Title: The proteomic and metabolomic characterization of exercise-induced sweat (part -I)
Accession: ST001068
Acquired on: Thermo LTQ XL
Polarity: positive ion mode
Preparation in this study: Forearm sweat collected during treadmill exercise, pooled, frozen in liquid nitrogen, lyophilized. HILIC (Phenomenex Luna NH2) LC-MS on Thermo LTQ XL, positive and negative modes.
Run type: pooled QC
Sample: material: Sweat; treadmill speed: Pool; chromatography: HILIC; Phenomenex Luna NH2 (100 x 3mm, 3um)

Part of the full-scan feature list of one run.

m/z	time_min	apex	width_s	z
132.102	11.72	1.2e6	7	-
118.086	11.72	1.1e6	7	-
122.084	11.72	6.3e5	17	-
74.060	11.72	1.6e5	4	-
91.052	11.74	2.4e5	8	-
86.096	11.76	2.3e5	3	-
116.070	11.77	8.4e5	15	-
94.062	11.77	5.7e5	7	-
76.039	11.78	5.9e5	17	-
167.012	11.79	3.0e5	2	-
74.060	11.81	1.8e5	3	-
186.873	11.84	2.5e5	1	-
83.060	11.88	1.9e5	1	-
186.881	11.89	2.8e5	3	-
105.042	11.95	4.2e5	2	-
60.057	11.98	5.0e5	74	-
73.076	12.00	1.5e5	1	-
74.060	12.02	2.5e5	12	-
87.091	12.02	1.9e5	3	-
186.866	12.07	2.3e5	1	-
74.060	12.12	2.4e5	3	-
186.861	12.13	2.3e5	1	-
139.119	12.16	2.2e5	7	-
70.065	12.24	1.2e5	2	-
186.875	12.25	2.0e5	2	-
87.091	12.31	1.4e5	3	-
75.100	12.33	1.3e5	2	-
195.123	12.33	1.8e5	6	-
186.872	12.38	2.2e5	1	-
75.100	12.39	1.4e5	2	-
186.881	12.40	2.5e5	2	-
105.042	12.43	2.6e5	10	-
195.123	12.47	1.8e5	3	-
122.084	12.48	1.6e5	2	-
186.874	12.51	2.2e5	1	-
87.091	12.51	1.9e5	2	-
75.099	12.54	1.6e5	2	-
87.092	12.58	1.8e5	5	-
74.060	12.58	2.8e5	18	-
79.989	12.60	2.2e5	7	-
186.871	12.60	2.2e5	2	-
186.879	12.63	1.6e5	1	-
105.042	12.63	1.5e5	1	-
122.084	12.65	2.1e5	2	-
88.075	12.66	4.9e5	68	-
75.100	12.67	1.8e5	4	-
195.122	12.67	2.1e5	9	-
122.084	12.70	1.9e5	4	-
73.076	12.72	1.4e5	4	-
79.989	12.73	1.8e5	2	-
87.091	12.74	1.9e5	6	-
75.100	12.78	1.5e5	9	-
122.084	12.80	1.3e5	2	-
87.091	12.80	1.8e5	4	-
118.086	12.87	1.8e5	12	-
87.091	12.93	1.5e5	2	-
195.122	12.94	2.0e5	11	-
75.100	12.96	1.4e5	6	-
186.892	12.98	1.4e5	1	-
124.086	12.98	1.4e5	3	-
87.092	13.02	1.6e5	1	-
186.875	13.03	1.7e5	2	-
118.086	13.03	1.7e5	21	-
124.087	13.04	1.4e5	1	-
195.122	13.05	1.8e5	3	-
75.100	13.05	1.6e5	7	-
186.866	13.06	1.9e5	1	-
79.989	13.06	1.8e5	4	-
124.087	13.07	2.0e5	8	-
186.874	13.07	1.9e5	1	-
87.091	13.14	1.4e5	4	-
79.989	13.15	1.3e5	1	-
75.100	13.17	1.9e5	9	-
116.070	13.21	1.8e5	11	-
124.087	13.26	1.6e5	3	-
195.123	13.28	2.0e5	13	-
75.100	13.33	1.4e5	2	-
87.091	13.37	1.7e5	8	-
118.086	13.37	1.4e5	8	-
186.865	13.38	1.8e5	2	-
186.878	13.38	1.6e5	2	-
195.122	13.38	2.4e5	6	-
79.990	13.38	1.9e5	4	-
75.100	13.45	1.5e5	1	-
116.070	13.49	1.7e5	6	-
186.861	13.49	1.2e5	1	-
75.100	13.50	1.7e5	3	-
73.076	13.51	1.3e5	1	-
87.091	13.53	1.2e5	2	-
186.885	13.55	1.7e5	1	-
116.070	13.57	1.7e5	4	-
186.876	13.60	1.8e5	1	-
195.123	13.61	1.8e5	5	-
124.087	13.62	1.6e5	21	-
75.100	13.62	1.4e5	4	-
74.060	13.64	2.0e5	16	-
75.100	13.65	1.5e5	2	-
116.070	13.70	1.4e5	4	-
90.055	13.76	2.3e5	6	-
186.891	13.78	1.4e5	2	-
87.092	13.79	1.3e5	2	-
195.122	13.81	1.6e5	4	-
116.070	13.81	1.6e5	4	-
118.086	13.82	2.2e5	18	-
186.876	13.87	2.2e5	4	-
186.865	13.97	1.4e5	1	-
74.060	13.98	1.6e5	19	-
195.122	13.99	2.1e5	4	-
186.860	14.02	1.4e5	2	-
124.087	14.07	1.7e5	26	-
195.123	14.14	1.3e5	4	-
75.100	14.18	1.6e5	24	-
124.087	14.18	1.8e5	14	-
74.060	14.24	1.7e5	2	-
186.874	14.29	1.9e5	2	-
73.076	14.29	1.3e5	3	-
116.070	14.31	1.4e5	4	-
195.123	14.34	1.4e5	3	-
186.875	14.34	1.5e5	1	-
74.060	14.36	1.3e5	9	-
74.060	14.45	1.5e5	3	-
186.874	14.48	1.6e5	3	-
186.891	14.52	1.3e5	1	-
195.122	14.53	1.3e5	7	-
105.042	14.57	1.7e5	11	-
195.123	14.60	1.3e5	3	-
87.092	14.64	1.4e5	2	-
195.123	14.68	1.4e5	2	-
73.076	14.69	1.2e5	1	-
61.039	14.78	1.3e5	2	-
86.096	14.80	1.2e5	2	-
186.869	14.80	1.3e5	1	-
217.104	14.87	1.7e5	3	-
124.087	14.92	2.0e5	18	-
83.060	14.93	1.6e5	5	-
90.055	14.95	1.7e5	40	-
186.880	14.98	1.4e5	4	-
186.878	15.07	1.2e5	2	-
74.060	15.08	1.3e5	10	-
186.873	15.20	1.7e5	1	-
116.070	15.23	1.2e5	3	-
186.863	15.26	1.3e5	2	-
83.060	15.31	1.9e5	1	-
83.060	15.35	1.2e5	3	-
124.087	15.37	1.7e5	1	-
186.875	15.47	1.3e5	3	-
217.105	15.54	1.3e5	1	-
186.866	15.55	1.3e5	2	-
217.104	15.57	1.6e5	2	-
124.087	15.59	1.5e5	17	-
186.868	15.63	1.4e5	3	-
186.889	15.68	1.2e5	3	-
186.873	15.69	1.5e5	2	-
186.882	15.71	1.4e5	1	-
186.861	15.75	1.3e5	1	-
124.087	15.77	1.6e5	5	-
74.060	15.80	1.3e5	2	-
124.087	15.80	1.4e5	2	-
116.071	15.82	1.4e5	1	-
217.104	15.91	1.7e5	2	-
186.875	15.91	1.6e5	4	-
124.087	15.94	1.6e5	12	-
186.874	16.06	1.3e5	2	-
124.087	16.13	1.5e5	13	-
186.873	16.16	1.2e5	1	-
186.871	16.36	1.6e5	2	-
186.863	16.41	1.4e5	1	-
186.873	16.44	1.4e5	2	-
186.858	16.59	1.3e5	1	-
124.087	16.66	1.5e5	14	-
186.876	16.73	1.4e5	3	-
186.872	16.84	1.6e5	1	-
124.087	16.84	1.7e5	10	-
90.055	16.87	1.7e5	30	-
186.876	16.92	1.6e5	2	-
124.086	16.98	1.3e5	4	-
186.874	17.00	1.7e5	3	-
186.871	17.05	1.2e5	2	-
186.876	17.12	1.4e5	2	-
186.863	17.22	1.3e5	2	-
186.873	17.24	1.3e5	2	-
124.087	17.27	1.2e5	5	-
186.883	17.30	1.3e5	1	-
124.086	17.51	1.3e5	7	-
116.070	17.51	1.3e5	2	-
186.858	17.61	1.3e5	2	-
124.087	17.63	1.4e5	6	-
186.893	17.63	1.4e5	1	-
124.086	17.66	1.3e5	1	-
90.055	17.66	1.2e5	5	-
186.867	17.68	1.4e5	2	-
124.087	17.77	1.5e5	4	-
124.087	17.86	1.2e5	4	-
90.055	17.88	1.3e5	10	-
186.869	17.95	1.3e5	2	-
124.087	18.02	1.4e5	4	-
116.070	18.04	1.3e5	2	-
186.881	18.06	1.3e5	2	-
87.091	18.09	1.2e5	5	-
186.880	18.10	1.3e5	1	-
186.870	18.15	1.6e5	2	-
186.880	18.18	1.4e5	3	-
74.060	18.24	1.3e5	2	-
90.055	18.27	1.2e5	9	-
116.070	18.42	1.2e5	1	-
186.867	18.45	1.4e5	1	-
186.862	18.47	1.6e5	1	-
186.874	18.49	1.4e5	1	-
186.876	18.55	1.5e5	3	-
87.091	18.67	1.3e5	6	-
186.867	18.74	1.4e5	1	-
87.092	18.78	1.3e5	4	-
116.070	18.85	1.3e5	2	-
186.869	18.92	1.4e5	1	-
124.087	18.98	1.6e5	2	-
186.875	19.14	1.4e5	3	-
124.086	19.17	1.4e5	13	-
186.880	19.29	1.7e5	2	-
124.087	19.38	1.6e5	12	-
87.092	19.42	1.3e5	3	-
186.879	19.51	1.4e5	1	-
186.865	19.54	1.3e5	3	-
124.087	19.56	1.4e5	2	-
124.087	19.62	1.3e5	3	-
87.092	19.63	1.5e5	2	-
87.091	19.77	1.5e5	9	-
186.880	19.86	1.4e5	2	-
186.866	19.90	1.3e5	2	-
186.872	19.92	1.3e5	2	-
124.087	19.94	1.5e5	7	-
186.873	19.97	1.4e5	2	-
90.055	20.01	1.2e5	7	-
186.879	20.02	1.6e5	4	-
116.070	20.03	1.2e5	5	-
186.860	20.16	1.4e5	1	-
124.086	20.18	1.7e5	11	-
86.096	20.20	1.2e5	2	-
87.091	20.21	1.3e5	9	-
186.872	20.22	1.4e5	2	-
90.055	20.24	1.3e5	3	-
186.888	20.30	1.3e5	2	-
186.881	20.38	1.2e5	2	-
87.092	20.39	1.2e5	4	-
124.087	20.69	1.3e5	5	-
87.091	20.70	1.3e5	5	-
186.872	20.71	1.7e5	2	-
124.087	20.80	1.2e5	3	-
186.876	20.88	1.5e5	3	-
186.887	20.91	1.3e5	2	-
124.087	20.97	1.6e5	1	-
124.086	21.09	1.3e5	12	-
186.854	21.09	1.3e5	1	-
116.070	21.20	1.6e5	4	-
186.882	21.27	1.4e5	2	-
186.869	21.27	1.4e5	2	-
186.869	21.31	1.5e5	1	-
186.874	21.40	1.3e5	2	-
124.087	21.41	1.4e5	5	-
